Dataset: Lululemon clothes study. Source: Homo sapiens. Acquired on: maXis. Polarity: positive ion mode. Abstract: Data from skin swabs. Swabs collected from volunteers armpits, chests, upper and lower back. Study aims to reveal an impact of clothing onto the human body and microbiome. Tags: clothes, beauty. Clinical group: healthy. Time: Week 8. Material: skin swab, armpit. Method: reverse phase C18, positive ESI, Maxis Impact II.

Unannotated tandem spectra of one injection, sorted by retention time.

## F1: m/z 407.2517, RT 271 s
99.078 : 94; 117.053 : 38; 133.066 : 36; 167.135 : 36; 182.111 : 42; 187.099 : 36; 210.228 : 51; 249.145 : 42; 249.186 : 62; 280.135 : 43; 338.202 : 38; 392.246 : 42; 405.225 : 100; 407.258 : 51

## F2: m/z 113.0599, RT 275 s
101.059 : 10; 113.060 : 100

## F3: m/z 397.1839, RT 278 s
105.070 : 3; 109.101 : 3; 120.094 : 3; 158.151 : 3; 191.146 : 3; 193.121 : 4; 200.134 : 3; 211.132 : 3; 238.072 : 3; 280.189 : 3; 296.182 : 3; 314.216 : 3; 380.232 : 3; 397.184 : 100

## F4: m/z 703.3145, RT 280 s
127.114 : 24; 200.103 : 24; 240.230 : 28; 241.085 : 22; 245.140 : 27; 363.216 : 24; 487.267 : 27; 551.249 : 22; 580.730 : 22; 644.046 : 22; 646.408 : 20; 674.458 : 27; 701.353 : 31; 703.316 : 100

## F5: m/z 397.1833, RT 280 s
130.077 : 30; 140.116 : 35; 154.053 : 27; 161.021 : 26; 203.120 : 27; 208.131 : 39; 211.171 : 35; 221.078 : 32; 329.181 : 28; 359.204 : 32; 377.242 : 56; 395.190 : 28; 395.244 : 48; 397.185 : 100

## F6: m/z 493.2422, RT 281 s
125.096 : 7; 163.143 : 7; 191.137 : 7; 192.101 : 7; 209.118 : 7; 249.111 : 36; 296.216 : 7; 305.131 : 17; 335.213 : 7; 465.830 : 7; 473.266 : 8; 476.268 : 8; 491.293 : 11; 493.242 : 100

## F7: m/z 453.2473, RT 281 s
112.079 : 20; 163.110 : 18; 179.146 : 18; 192.072 : 17; 209.114 : 30; 223.101 : 16; 275.195 : 16; 311.700 : 21; 375.729 : 19; 381.234 : 20; 433.253 : 22; 451.259 : 29; 451.300 : 36; 453.246 : 100

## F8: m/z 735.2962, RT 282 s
157.101 : 3; 175.130 : 3; 189.089 : 3; 199.076 : 4; 288.291 : 4; 433.293 : 4; 547.332 : 4; 550.258 : 3; 561.253 : 4; 661.199 : 3; 691.311 : 6; 692.166 : 4; 733.399 : 3; 735.296 : 100

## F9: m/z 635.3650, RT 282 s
176.120 : 32; 179.095 : 33; 189.111 : 46; 202.000 : 34; 281.047 : 31; 305.181 : 32; 327.214 : 29; 353.188 : 34; 355.184 : 36; 379.223 : 32; 429.223 : 33; 563.299 : 30; 615.416 : 31; 635.374 : 100

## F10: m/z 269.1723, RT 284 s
107.086 : 13; 125.092 : 11; 154.122 : 14; 167.022 : 9; 167.105 : 14; 179.098 : 13; 187.144 : 11; 203.126 : 11; 223.128 : 73; 244.736 : 13; 250.115 : 10; 262.116 : 13; 267.076 : 15; 269.173 : 100

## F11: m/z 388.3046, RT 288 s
116.080 : 11; 126.112 : 11; 176.125 : 13; 204.117 : 13; 215.154 : 12; 217.077 : 14; 229.081 : 11; 243.091 : 11; 254.210 : 11; 327.679 : 11; 369.229 : 11; 386.122 : 11; 386.288 : 24; 388.309 : 100

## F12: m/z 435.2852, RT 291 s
138.103 : 11; 139.050 : 29; 140.050 : 11; 159.074 : 11; 196.067 : 12; 215.183 : 10; 221.119 : 11; 415.295 : 15; 416.275 : 15; 417.277 : 15; 419.272 : 12; 433.135 : 11; 433.255 : 19; 435.286 : 100

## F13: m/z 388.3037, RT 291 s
141.087 : 8; 144.107 : 10; 147.118 : 13; 162.112 : 12; 205.126 : 8; 209.173 : 8; 277.221 : 8; 318.199 : 8; 327.209 : 7; 342.188 : 8; 345.167 : 8; 362.696 : 8; 370.288 : 8; 388.308 : 100

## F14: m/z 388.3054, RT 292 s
125.092 : 7; 145.048 : 13; 183.074 : 4; 245.110 : 5; 260.089 : 5; 289.211 : 5; 311.220 : 5; 341.286 : 4; 352.264 : 5; 353.228 : 7; 369.260 : 5; 386.289 : 8; 386.356 : 4; 388.305 : 100

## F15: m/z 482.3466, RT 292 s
93.073 : 21; 139.115 : 24; 163.113 : 21; 165.087 : 22; 173.099 : 24; 211.136 : 21; 231.053 : 25; 260.121 : 24; 264.122 : 23; 309.114 : 24; 311.183 : 24; 332.204 : 22; 480.311 : 25; 482.346 : 100

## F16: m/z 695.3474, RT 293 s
129.052 : 31; 155.069 : 51; 173.078 : 28; 175.099 : 33; 201.111 : 74; 202.114 : 26; 209.156 : 26; 217.108 : 63; 261.132 : 65; 262.142 : 29; 263.145 : 33; 390.183 : 24; 433.205 : 100; 675.426 : 25

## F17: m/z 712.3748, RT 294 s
173.081 : 59; 217.108 : 57; 261.135 : 71; 263.151 : 53; 273.085 : 43; 313.101 : 41; 351.209 : 64; 395.226 : 43; 433.208 : 92; 434.205 : 40; 571.832 : 37; 695.395 : 38; 710.827 : 39; 712.378 : 100

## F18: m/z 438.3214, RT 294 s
95.086 : 4; 99.081 : 8; 107.086 : 7; 109.099 : 4; 135.114 : 4; 139.078 : 4; 199.154 : 4; 277.214 : 6; 285.142 : 4; 318.196 : 4; 338.210 : 4; 347.183 : 4; 429.768 : 4; 438.320 : 100

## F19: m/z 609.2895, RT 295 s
121.106 : 18; 167.102 : 30; 213.119 : 18; 235.140 : 23; 293.177 : 20; 337.159 : 30; 367.177 : 18; 397.196 : 19; 421.183 : 30; 458.744 : 19; 485.224 : 18; 575.319 : 21; 607.320 : 34; 609.292 : 100

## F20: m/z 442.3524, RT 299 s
85.030 : 13; 97.103 : 7; 139.116 : 8; 158.093 : 7; 161.130 : 7; 165.149 : 7; 171.116 : 9; 201.797 : 7; 259.185 : 7; 301.173 : 8; 340.321 : 10; 411.109 : 7; 440.306 : 8; 442.355 : 100

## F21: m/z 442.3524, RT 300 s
85.032 : 19; 123.120 : 20; 125.104 : 22; 152.060 : 18; 221.161 : 22; 227.118 : 20; 245.167 : 19; 249.194 : 20; 271.160 : 20; 281.074 : 20; 335.244 : 20; 340.328 : 34; 349.235 : 21; 442.355 : 100

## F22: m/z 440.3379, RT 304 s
95.087 : 7; 99.079 : 7; 135.115 : 6; 154.132 : 6; 199.144 : 5; 225.168 : 6; 259.047 : 6; 279.235 : 9; 294.194 : 5; 322.307 : 6; 340.319 : 11; 403.166 : 5; 438.321 : 6; 440.335 : 100

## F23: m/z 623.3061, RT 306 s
207.170 : 7; 211.090 : 9; 227.128 : 9; 229.139 : 8; 307.175 : 8; 431.008 : 8; 435.193 : 12; 437.212 : 10; 438.207 : 8; 621.181 : 8; 621.324 : 13; 621.360 : 18; 621.402 : 8; 623.303 : 100

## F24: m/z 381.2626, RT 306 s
85.018 : 20; 85.034 : 22; 97.111 : 20; 129.091 : 27; 223.128 : 25; 259.072 : 22; 264.087 : 21; 270.144 : 27; 285.155 : 24; 297.133 : 26; 349.190 : 24; 351.117 : 22; 379.251 : 28; 381.261 : 100

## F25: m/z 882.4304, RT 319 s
157.128 : 74; 217.109 : 87; 245.182 : 67; 370.310 : 98; 389.164 : 67; 433.197 : 81; 473.231 : 70; 567.346 : 72; 637.346 : 67; 750.846 : 69; 788.551 : 74; 865.422 : 100; 866.426 : 87; 882.425 : 69

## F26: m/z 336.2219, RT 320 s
158.091 : 81; 176.067 : 73; 183.099 : 68; 195.098 : 70; 199.062 : 76; 257.063 : 89; 257.194 : 68; 292.223 : 65; 299.251 : 65; 300.247 : 76; 312.186 : 100; 314.714 : 81; 317.174 : 73; 319.185 : 70

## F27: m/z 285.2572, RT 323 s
123.105 : 28; 124.121 : 28; 135.116 : 57; 149.130 : 30; 151.138 : 31; 161.001 : 30; 161.131 : 27; 167.145 : 45; 189.162 : 36; 203.185 : 30; 214.156 : 30; 218.144 : 29; 218.171 : 35; 285.260 : 100

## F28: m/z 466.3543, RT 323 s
99.079 : 30; 152.087 : 26; 165.095 : 32; 167.074 : 31; 173.132 : 41; 179.148 : 30; 235.140 : 29; 249.083 : 25; 329.120 : 25; 335.235 : 26; 355.672 : 29; 365.265 : 25; 408.251 : 25; 466.353 : 100

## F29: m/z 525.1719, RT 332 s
115.076 : 9; 149.057 : 9; 173.118 : 9; 209.101 : 9; 239.129 : 9; 268.109 : 9; 337.277 : 32; 360.274 : 10; 400.259 : 10; 426.271 : 9; 438.695 : 11; 522.304 : 9; 523.285 : 13; 525.176 : 100

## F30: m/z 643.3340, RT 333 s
199.115 : 27; 227.128 : 72; 233.153 : 39; 257.165 : 31; 375.166 : 31; 397.228 : 50; 453.249 : 29; 454.258 : 30; 513.228 : 27; 531.800 : 27; 623.297 : 26; 623.335 : 31; 641.412 : 36; 643.329 : 100

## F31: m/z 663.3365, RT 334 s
89.062 : 19; 121.099 : 19; 207.136 : 21; 249.110 : 46; 284.046 : 22; 307.126 : 24; 339.246 : 21; 345.230 : 20; 473.817 : 21; 511.204 : 26; 625.417 : 21; 645.457 : 25; 660.335 : 33; 663.332 : 100

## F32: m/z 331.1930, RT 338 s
85.062 : 10; 91.054 : 11; 105.111 : 9; 113.062 : 19; 143.105 : 11; 175.149 : 10; 231.057 : 10; 253.210 : 15; 283.144 : 10; 295.179 : 13; 313.139 : 11; 313.183 : 20; 314.186 : 19; 331.195 : 100

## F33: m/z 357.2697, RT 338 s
85.102 : 10; 95.078 : 9; 104.070 : 8; 108.078 : 8; 127.074 : 8; 200.182 : 9; 261.255 : 8; 297.205 : 8; 321.259 : 9; 325.226 : 9; 326.135 : 11; 337.229 : 9; 355.154 : 13; 357.265 : 100

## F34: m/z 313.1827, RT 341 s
85.104 : 47; 107.051 : 47; 113.110 : 55; 113.138 : 48; 153.058 : 60; 159.084 : 48; 163.077 : 48; 201.101 : 57; 209.122 : 47; 279.224 : 57; 293.210 : 57; 294.211 : 100; 296.141 : 58; 311.145 : 53

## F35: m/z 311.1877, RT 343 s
85.102 : 73; 113.133 : 78; 127.148 : 96; 141.165 : 78; 159.003 : 82; 193.147 : 60; 237.132 : 80; 243.212 : 62; 267.174 : 76; 268.262 : 62; 275.202 : 67; 291.210 : 100; 292.179 : 67; 309.202 : 62

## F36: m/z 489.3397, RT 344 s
141.090 : 8; 145.096 : 7; 186.994 : 7; 193.121 : 7; 195.137 : 10; 247.161 : 8; 272.224 : 7; 313.219 : 14; 331.149 : 8; 393.312 : 18; 410.342 : 8; 471.370 : 10; 487.281 : 8; 489.340 : 100

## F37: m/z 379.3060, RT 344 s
89.062 : 36; 133.085 : 37; 151.096 : 33; 177.108 : 30; 219.136 : 32; 239.146 : 66; 240.153 : 36; 241.157 : 32; 291.145 : 28; 317.149 : 33; 362.173 : 44; 377.195 : 31; 377.244 : 38; 379.304 : 100

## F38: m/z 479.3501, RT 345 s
125.095 : 7; 147.116 : 7; 153.094 : 8; 161.133 : 6; 201.147 : 10; 247.094 : 9; 291.077 : 6; 296.260 : 18; 296.296 : 100; 297.298 : 19; 415.270 : 6; 427.275 : 7; 463.349 : 7; 479.353 : 83

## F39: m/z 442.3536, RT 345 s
141.172 : 6; 145.047 : 10; 161.150 : 5; 177.110 : 5; 221.092 : 6; 273.240 : 6; 283.163 : 5; 310.184 : 7; 313.172 : 6; 378.169 : 5; 423.332 : 9; 424.338 : 7; 440.358 : 10; 442.354 : 100

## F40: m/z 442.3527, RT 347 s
85.028 : 7; 103.039 : 5; 107.088 : 4; 121.102 : 4; 133.090 : 4; 143.114 : 4; 197.089 : 4; 251.165 : 4; 283.176 : 4; 405.155 : 4; 423.176 : 4; 423.330 : 4; 439.421 : 4; 442.352 : 100

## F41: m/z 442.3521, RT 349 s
85.029 : 12; 89.062 : 9; 131.067 : 9; 133.053 : 14; 135.119 : 11; 137.134 : 10; 145.051 : 9; 146.110 : 8; 211.127 : 9; 423.330 : 24; 425.346 : 9; 437.176 : 11; 440.181 : 10; 442.354 : 100

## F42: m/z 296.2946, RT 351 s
105.070 : 13; 177.158 : 10; 195.053 : 14; 195.073 : 13; 217.198 : 14; 219.201 : 10; 237.114 : 15; 249.240 : 12; 251.203 : 12; 253.214 : 10; 266.283 : 11; 277.217 : 10; 279.235 : 11; 296.297 : 100

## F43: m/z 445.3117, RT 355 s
172.079 : 10; 177.126 : 7; 195.137 : 7; 197.081 : 7; 203.109 : 7; 232.182 : 8; 346.227 : 9; 347.261 : 8; 363.315 : 9; 366.164 : 7; 375.957 : 10; 439.158 : 7; 443.203 : 18; 445.314 : 100

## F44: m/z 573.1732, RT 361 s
97.068 : 7; 143.105 : 6; 185.112 : 7; 207.136 : 6; 217.160 : 6; 233.086 : 6; 235.135 : 6; 240.144 : 7; 245.117 : 6; 252.201 : 6; 315.152 : 6; 350.154 : 6; 409.689 : 6; 573.175 : 100

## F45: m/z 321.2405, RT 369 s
123.118 : 12; 151.101 : 13; 164.122 : 10; 173.096 : 8; 180.061 : 15; 193.155 : 14; 197.120 : 11; 221.223 : 11; 241.191 : 8; 281.254 : 8; 304.190 : 7; 306.271 : 11; 319.284 : 9; 321.241 : 100

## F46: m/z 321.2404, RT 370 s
93.070 : 12; 125.106 : 9; 139.114 : 7; 234.155 : 8; 242.111 : 6; 259.214 : 6; 263.237 : 7; 275.205 : 14; 276.200 : 8; 302.217 : 7; 303.188 : 6; 303.267 : 5; 305.258 : 9; 321.240 : 100

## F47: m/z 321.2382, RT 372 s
107.084 : 23; 172.095 : 19; 203.185 : 29; 217.142 : 19; 221.158 : 19; 242.198 : 19; 281.234 : 16; 289.205 : 19; 301.218 : 19; 303.222 : 22; 315.074 : 18; 319.195 : 34; 319.224 : 21; 321.237 : 100

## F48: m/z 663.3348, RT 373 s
155.095 : 5; 203.171 : 5; 230.162 : 6; 261.180 : 5; 273.121 : 5; 283.104 : 5; 337.200 : 6; 543.389 : 18; 544.382 : 5; 561.394 : 9; 583.452 : 5; 661.394 : 8; 661.448 : 16; 663.338 : 100

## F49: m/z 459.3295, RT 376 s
85.100 : 6; 127.078 : 6; 153.090 : 7; 183.118 : 6; 233.084 : 6; 234.083 : 6; 363.313 : 7; 409.177 : 6; 439.344 : 9; 442.390 : 7; 451.213 : 6; 453.921 : 8; 457.238 : 8; 459.329 : 100

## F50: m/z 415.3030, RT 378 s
99.119 : 12; 120.091 : 11; 142.938 : 9; 151.100 : 11; 161.135 : 10; 177.126 : 10; 185.158 : 11; 237.120 : 10; 270.236 : 12; 275.198 : 11; 319.285 : 9; 410.168 : 9; 413.342 : 10; 415.304 : 100

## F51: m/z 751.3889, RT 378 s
265.168 : 3; 283.117 : 3; 366.198 : 4; 455.313 : 3; 631.440 : 11; 632.449 : 5; 633.444 : 4; 649.462 : 5; 650.454 : 8; 651.450 : 8; 651.498 : 4; 673.506 : 4; 747.500 : 5; 751.388 : 100

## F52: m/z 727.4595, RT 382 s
111.082 : 5; 184.100 : 5; 227.129 : 8; 323.221 : 5; 375.181 : 5; 385.179 : 9; 430.186 : 5; 641.351 : 11; 642.360 : 6; 649.449 : 7; 708.499 : 5; 724.517 : 6; 725.438 : 8; 727.459 : 100

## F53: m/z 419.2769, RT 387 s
107.082 : 3; 109.103 : 3; 163.075 : 4; 185.120 : 3; 289.256 : 3; 291.183 : 3; 293.139 : 4; 299.116 : 3; 333.172 : 11; 359.129 : 4; 363.265 : 3; 383.146 : 3; 402.993 : 3; 419.277 : 100

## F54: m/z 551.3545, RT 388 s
98.061 : 4; 103.075 : 5; 127.166 : 4; 133.090 : 5; 199.090 : 4; 251.076 : 4; 258.249 : 4; 294.215 : 4; 435.233 : 4; 465.243 : 6; 473.339 : 4; 532.330 : 4; 549.327 : 4; 551.355 : 100

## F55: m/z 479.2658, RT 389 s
89.064 : 9; 125.135 : 7; 133.088 : 6; 177.109 : 11; 188.102 : 10; 217.086 : 7; 257.251 : 10; 294.201 : 6; 327.154 : 8; 333.180 : 10; 399.307 : 100; 400.312 : 32; 477.275 : 8; 479.262 : 12

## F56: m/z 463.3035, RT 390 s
89.079 : 5; 131.083 : 5; 132.065 : 6; 133.085 : 5; 156.158 : 7; 161.117 : 5; 209.135 : 5; 211.127 : 5; 271.271 : 5; 276.164 : 5; 283.181 : 10; 306.069 : 5; 446.340 : 5; 463.302 : 100

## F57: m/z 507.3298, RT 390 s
85.103 : 7; 89.058 : 9; 118.118 : 6; 133.084 : 6; 149.132 : 6; 185.117 : 6; 207.139 : 6; 301.267 : 6; 327.198 : 8; 421.213 : 8; 501.333 : 8; 502.827 : 6; 505.331 : 7; 507.329 : 100

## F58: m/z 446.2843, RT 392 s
95.049 : 27; 107.071 : 19; 133.088 : 41; 155.110 : 19; 161.132 : 20; 169.198 : 24; 333.188 : 29; 375.189 : 34; 435.797 : 25; 443.343 : 30; 443.777 : 23; 444.286 : 52; 444.338 : 83; 446.280 : 100

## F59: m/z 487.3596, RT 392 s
151.074 : 6; 161.100 : 6; 210.127 : 8; 226.131 : 6; 272.272 : 6; 329.163 : 8; 405.166 : 7; 451.348 : 11; 453.318 : 6; 467.379 : 6; 472.408 : 6; 477.739 : 6; 485.341 : 7; 487.360 : 100

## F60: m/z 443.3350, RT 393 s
85.028 : 4; 85.102 : 4; 87.079 : 4; 113.059 : 5; 152.060 : 4; 166.089 : 4; 213.222 : 4; 229.163 : 4; 238.136 : 4; 254.153 : 5; 341.345 : 3; 345.237 : 3; 435.198 : 4; 443.334 : 100
